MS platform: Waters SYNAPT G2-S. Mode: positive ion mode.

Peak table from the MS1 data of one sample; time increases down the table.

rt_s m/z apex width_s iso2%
684 395.188 1.4e3 5 -
685 834.229 8.6e2 6 -
686 306.303 9.2e2 2 -
688 240.228 8.5e2 5 -
689 214.250 9.2e2 11 -
690 768.111 8.5e2 4 -
692 751.220 1.2e3 2 -
692 199.105 9.0e2 6 -
694 907.243 8.6e2 11 -
696 488.198 1.1e3 18 -
697 390.163 9.5e2 10 -
697 430.154 8.9e2 13 -
697 414.162 1.3e3 8 -
697 759.208 1.4e3 14 -
698 550.244 8.9e2 8 -
698 226.104 1.1e3 3 -
699 572.224 9.8e2 16 -
699 461.198 1.3e3 11 -
699 532.233 1.1e3 12 -
701 348.064 1.0e3 5 -
701 432.172 8.5e2 12 -
701 603.270 1.3e3 8 -
701 751.224 9.5e2 2 -
702 415.147 2.2e3 6 -
703 329.100 8.3e2 8 -
705 373.138 1.5e3 2 -
705 532.236 1.2e3 3 -
706 759.212 9.2e2 1 -
707 517.164 8.4e2 5 -
707 906.242 9.1e2 3 -
708 466.224 1.4e3 6 -
709 760.207 1.3e3 8 -
713 759.209 1.1e3 2 -
713 149.024 1.1e3 17 -
715 759.209 1.3e3 23 -
716 572.225 1.1e3 4 -
717 760.208 1.1e3 15 -
719 834.224 9.1e2 10 -
719 501.189 1.1e3 12 -
722 685.191 1.2e3 3 -
722 517.165 9.5e2 6 -
723 430.153 1.0e3 21 -
723 212.234 1.1e3 31 -
723 348.322 9.9e2 4 -
726 832.231 9.0e2 1 -
727 459.468 8.6e2 4 -
733 444.172 8.7e2 6 -
733 674.305 9.0e2 3 -
733 559.235 8.9e2 3 -
734 395.188 1.0e3 8 -
734 550.249 8.4e2 4 -
735 415.146 1.6e3 32 -
735 603.270 1.0e3 5 -
735 685.192 9.3e2 14 -
736 348.320 1.2e3 17 -
739 760.206 9.9e2 7 -
739 432.172 8.6e2 9 -
739 759.209 1.1e3 18 -
739 674.305 8.9e2 4 -
739 488.198 1.0e3 20 -
740 461.198 1.2e3 40 -
740 550.248 8.4e2 6 -
743 685.197 8.8e2 1 -
743 833.227 8.4e2 19 -
744 643.259 8.5e2 1 -
744 550.244 9.6e2 6 -
745 758.208 1.6e3 25 -
746 214.249 8.5e2 14 -
747 559.233 1.1e3 9 -
752 759.214 9.2e2 2 -
752 479.209 1.4e3 56 -
752 506.209 8.3e2 19 -
755 414.162 1.3e3 10 -
759 833.232 9.0e2 5 -
759 415.148 1.7e3 8 -
763 432.168 9.3e2 2 -
763 559.235 8.3e2 13 -
764 674.309 9.0e2 5 -
764 506.210 8.4e2 6 -
764 833.227 8.7e2 8 -
765 329.102 8.5e2 2 -
766 532.237 1.0e3 1 -
767 834.224 9.0e2 2 -
767 302.101 1.1e3 14 -
767 751.222 8.6e2 9 -
769 832.231 9.3e2 2 -
773 643.262 8.6e2 10 -
774 603.271 1.1e3 22 -
775 306.303 1.0e3 3 -
776 506.208 9.2e2 5 -
777 414.161 1.0e3 8 -
777 462.184 8.4e2 2 -
777 759.212 8.3e2 2 -
778 760.208 1.0e3 3 -
779 428.030 1.3e3 4 -
779 532.234 1.3e3 27 -
780 373.136 1.2e3 29 -
780 751.219 8.9e2 12 -
782 833.228 9.2e2 9 -
782 517.164 9.4e2 13 -
